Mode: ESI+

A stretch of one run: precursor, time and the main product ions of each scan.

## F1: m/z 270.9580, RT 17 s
(80.9480,806)
(82.9451,254)
(90.9767,123)
(96.9219,191)
(104.9925,1000)
(116.9925,237)
(135.0032,412)
(165.0136,169)
(203.0532,173)
(212.9998,127)
(214.0066,610)
(225.0347,55)
(234.9815,152)

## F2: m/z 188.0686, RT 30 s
(52.9373,50)
(86.0966,100)
(103.9564,49)
(111.0808,57)
(113.9640,59)
(121.9663,61)
(144.1137,88)
(162.8514,54)
(166.9435,140)
(188.0686,1000)

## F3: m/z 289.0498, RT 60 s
(56.9653,54)
(84.9598,43)
(174.0227,57)
(192.0338,67)
(215.0490,55)
(217.0653,240)
(220.9341,46)
(237.9088,46)
(248.9008,44)
(261.0548,1000)
(262.0580,147)
(279.0658,248)

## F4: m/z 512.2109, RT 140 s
(51.0136,43)
(80.0311,44)
(110.9025,46)
(124.0640,41)
(124.0872,103)
(126.0601,55)
(127.1526,47)
(142.0947,41)
(152.0993,52)
(156.0115,112)
(204.0439,244)
(212.9502,47)
(248.0666,50)
(279.0911,1000)
(279.1375,50)
(280.0943,165)
(289.9877,50)
(326.4049,57)
(354.3301,60)
(397.3064,56)

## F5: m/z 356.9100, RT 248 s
(80.9481,98)
(90.9767,1000)
(98.9018,58)
(101.8752,66)
(145.9655,77)
(220.9349,628)
(288.9225,230)

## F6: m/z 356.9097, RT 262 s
(90.9767,1000)
(98.9420,59)
(123.0809,70)
(205.8678,58)
(220.9347,392)
(240.7688,77)
(259.8272,62)
(273.3172,62)
(288.9221,211)
(289.9245,58)
(303.7982,67)
(348.6983,61)

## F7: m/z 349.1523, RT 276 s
(82.9451,77)
(84.8783,46)
(90.0254,45)
(90.9767,136)
(100.9280,50)
(120.9594,51)
(121.1056,49)
(308.1258,1000)
(309.1289,155)

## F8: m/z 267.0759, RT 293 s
(51.9334,51)
(57.0704,62)
(60.0449,88)
(63.9886,53)
(64.0459,58)
(69.0702,89)
(83.0857,126)
(97.1013,89)
(109.8930,64)
(135.1172,68)
(152.1950,76)
(191.1434,63)
(226.2531,81)
(267.0760,1000)

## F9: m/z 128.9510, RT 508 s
(77.9990,102)
(86.0065,54)
(87.0041,1000)
(88.9526,45)
(96.0094,97)
(113.9639,687)

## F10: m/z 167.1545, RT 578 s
(84.9598,1000)
(102.9704,162)
(120.9811,77)
(143.9971,58)
(167.1545,168)
